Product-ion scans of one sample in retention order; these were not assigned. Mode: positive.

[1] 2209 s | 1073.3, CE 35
927.0 100
909.9 43
970.8 26
1030.4 25
913.6 24
1027.1 21
1043.6 21
763.2 19
765.1 18
1036.7 17
1056.2 16
986.3 15
908.7 15
612.4 13
945.5 13
672.6 12
781.6 12
634.9 10
578.8 10
925.8 8
1032.5 8
764.4 8
941.6 8
944.3 8
928.0 6
770.4 6
333.5 6
654.0 6
910.6 4
1011.5 4
912.5 4
616.5 2

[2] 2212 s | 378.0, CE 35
310.0 100
309.1 16
310.9 12
308.1 7

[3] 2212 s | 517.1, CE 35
355.1 100
185.1 25
356.0 19
434.0 12
502.1 10
354.4 9
489.3 7
499.2 5
372.1 4
434.8 4
339.2 3

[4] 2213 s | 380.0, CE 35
312.0 100
311.0 45
310.0 28
313.0 10

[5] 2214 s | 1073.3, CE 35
926.5 100
912.0 98
1055.3 67
909.1 62
1054.4 57
750.0 56
730.1 56
911.0 55
783.9 49
985.6 41
928.3 40
1036.0 39
812.6 34
938.8 33
1058.1 32
534.3 30
339.1 30
662.3 29
910.3 29
443.1 29
579.3 28
966.2 27
867.3 27
689.2 26
1029.3 26
991.5 24
1056.1 23
742.3 22
1053.6 21
755.4 21
786.5 20
807.2 20
647.2 20
714.3 20
1061.7 20
1030.1 20

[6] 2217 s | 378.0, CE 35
310.0 100
309.1 20
311.1 11
308.0 5

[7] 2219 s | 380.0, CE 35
312.0 100
311.0 41
310.0 14
313.0 11

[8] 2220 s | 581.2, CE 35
433.0 100
434.0 91
287.2 39
434.9 15
448.9 9
416.9 3
418.1 3
288.2 3

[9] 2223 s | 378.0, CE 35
310.0 100
309.2 24
311.0 11
308.1 5

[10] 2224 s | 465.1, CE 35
319.1 100
303.1 6
320.0 3

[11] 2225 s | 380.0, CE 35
312.0 100
311.0 41
310.0 13
313.0 9

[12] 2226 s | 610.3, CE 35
397.2 100
448.2 94
462.9 89
398.2 28
577.3 24
464.0 20
449.2 19
195.1 16
368.2 15
365.2 13
436.2 12
578.3 10
236.1 7
592.2 5
366.2 5
317.2 4
434.4 4
450.1 4
224.2 3
437.3 3
399.2 3
196.2 2
591.2 2
369.3 2
174.0 2

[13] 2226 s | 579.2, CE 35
433.0 100
287.1 7
417.0 6
434.0 4
431.1 4

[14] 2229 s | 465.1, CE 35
319.1 100
303.1 6
320.1 3

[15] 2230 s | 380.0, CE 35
312.0 100
311.1 59
310.1 24
313.1 14

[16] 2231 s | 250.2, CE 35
173.0 100
115.0 26
117.0 12
174.0 8
175.1 7
230.8 6
101.0 5

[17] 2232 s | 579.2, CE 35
433.0 100
287.1 7
434.0 4
367.3 2

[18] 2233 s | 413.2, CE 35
233.1 100
343.8 13
394.8 9
346.0 8
153.2 7
371.0 3
187.2 3
215.2 3
137.1 2
373.0 2
145.2 2
301.2 2

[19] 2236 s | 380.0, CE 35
312.0 100
311.0 42
310.0 14
313.1 11

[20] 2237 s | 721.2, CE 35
559.0 100
323.2 49
311.2 30
541.1 22
523.2 19
589.0 13
325.1 10
401.2 9
365.2 8
341.0 8
335.3 8
291.3 7
443.1 7
347.2 7
505.2 6
345.1 6
691.1 5
419.2 5
353.2 5
571.0 5
389.2 4
601.2 4
377.1 4
309.0 4
417.0 3
535.2 3
655.1 3
435.2 3
583.1 3
229.1 3
455.3 3
673.2 2
321.3 2
383.2 2
553.1 2
473.2 2

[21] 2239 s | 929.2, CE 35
303.2 100
909.3 90
853.9 84
911.3 69
782.4 68
910.4 50
783.4 50
465.1 48
912.3 45
768.4 37
908.7 33
611.1 33
883.0 33
682.9 32
670.5 31
602.6 29
751.2 29
698.3 29
793.2 27
676.2 25
795.8 25
883.9 24
665.1 23
592.7 21
798.3 20
839.0 19
469.4 18
349.3 18
467.6 18
750.4 18
559.3 18
666.1 18
748.3 17
700.3 16
672.7 16
464.4 16

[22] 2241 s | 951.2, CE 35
487.1 100
717.0 4
717.7 2

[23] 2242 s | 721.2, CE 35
559.0 100
323.1 40
311.2 27
541.0 24
523.2 17
325.2 12
335.2 9
365.2 9
505.1 8
589.0 8
690.9 8
443.1 8
401.2 7
341.0 7
353.2 7
291.3 6
347.1 6
345.0 6
315.2 6
419.2 5
377.1 4
601.2 4
487.0 4
455.1 4
333.2 4
327.0 4
389.2 3
279.3 3
435.1 3
571.1 3
383.1 3
655.1 3
583.3 3
251.1 2
413.2 2
231.1 2

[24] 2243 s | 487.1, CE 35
325.0 100
185.0 89
404.3 17
326.1 15
403.4 9
445.0 6
405.2 5
459.2 3
356.1 3
357.4 2
446.1 2
334.2 2

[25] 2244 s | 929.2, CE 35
465.1 100
303.2 94
783.1 63
782.1 25
912.1 17
666.2 12
753.1 12
887.5 12
526.1 11
574.1 10
683.8 10
683.1 10
884.5 9
901.8 8
542.7 8
750.2 7
674.0 7
716.1 6
763.6 6
638.4 6
613.7 6
734.7 5
810.7 5
701.1 5
914.8 5
866.7 5
611.4 5
525.0 5
824.2 5
754.4 5
726.5 5
911.2 4
909.5 4
406.2 4
641.2 4
627.7 4

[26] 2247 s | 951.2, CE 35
487.1 100
717.1 5
716.2 2

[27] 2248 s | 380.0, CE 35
312.0 100
311.0 41
310.0 20
313.1 12

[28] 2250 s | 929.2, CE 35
303.1 100
854.2 82
783.0 77
863.3 53
886.2 47
909.2 44
912.3 41
911.3 31
727.0 30
612.3 27
733.3 24
783.7 22
464.8 21
797.1 21
752.8 19
891.5 15
760.5 15
666.0 15
767.1 15
687.4 15
843.6 14
361.3 14
817.0 14
897.1 14
634.3 13
713.6 13
890.5 13
909.9 13
631.6 12
798.4 12
673.3 12
604.3 11
844.4 11
571.4 11
779.4 10
765.3 10

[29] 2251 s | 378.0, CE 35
310.0 100
309.0 14
311.0 12
308.0 5

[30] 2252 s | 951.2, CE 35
487.1 100
716.7 5

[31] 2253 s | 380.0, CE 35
312.0 100
311.0 42
310.0 22
313.0 12

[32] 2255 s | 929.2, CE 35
889.4 100
834.5 88
911.4 88
428.2 81
876.4 79
883.3 78
750.3 77
792.6 76
858.7 74
745.3 61
696.0 60
910.4 59
842.8 58
888.6 58
895.3 56
912.4 55
708.4 53
751.3 52
426.7 46
909.4 46
633.4 44
897.0 44
765.8 42
779.2 41
728.0 39
767.2 38
796.2 38
639.1 38
885.7 37
849.4 36
592.1 36
596.2 35
804.4 35
613.9 35
768.3 34
765.1 33

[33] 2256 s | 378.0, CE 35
309.9 100
309.0 13
311.0 11
308.0 5

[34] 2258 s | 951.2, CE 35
487.1 100
716.6 7
717.6 3

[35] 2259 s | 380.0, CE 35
312.0 100
311.0 39
310.0 16
313.0 13

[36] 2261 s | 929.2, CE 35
822.4 100
757.3 78
911.4 77
804.1 57
751.5 56
898.4 51
778.7 51
709.3 50
893.4 49
695.7 45
749.3 43
909.1 36
503.5 34
882.2 34
910.5 32
776.4 31
630.4 31
497.1 30
894.3 30
353.1 30
566.0 28
592.4 27
767.4 27
841.5 26
864.2 26
891.3 26
779.9 25
734.2 23
846.7 22
692.5 21
682.2 19
771.5 18
870.4 18
880.4 18
912.2 17
519.1 16

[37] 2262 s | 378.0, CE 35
310.0 100
309.2 25
311.0 13
308.0 5

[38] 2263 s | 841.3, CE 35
433.0 100
287.1 98
695.0 3
594.9 2

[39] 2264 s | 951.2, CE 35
487.1 100
717.1 7
716.4 4

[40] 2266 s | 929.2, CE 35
822.4 100
909.3 75
910.3 73
757.4 35
823.4 35
805.3 34
596.3 25
751.6 22
758.6 21
881.3 20
858.2 19
585.0 19
709.4 16
487.1 16
763.4 15
844.4 14
592.4 13
641.5 13
591.7 12
766.1 12
689.1 12
367.2 11
733.1 11
804.4 11
839.7 11
587.3 11
424.5 11
560.2 11
911.3 10
830.5 10
918.7 10
894.1 10
789.3 9
893.3 9
617.5 9
668.7 9

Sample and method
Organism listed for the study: Lotus japonicus
Mass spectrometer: LTQ-FT (Thermo Fisher Scientific)
Sample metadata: ecotype: B-129; tissue: flower; organism: Lotus japonicus
Project: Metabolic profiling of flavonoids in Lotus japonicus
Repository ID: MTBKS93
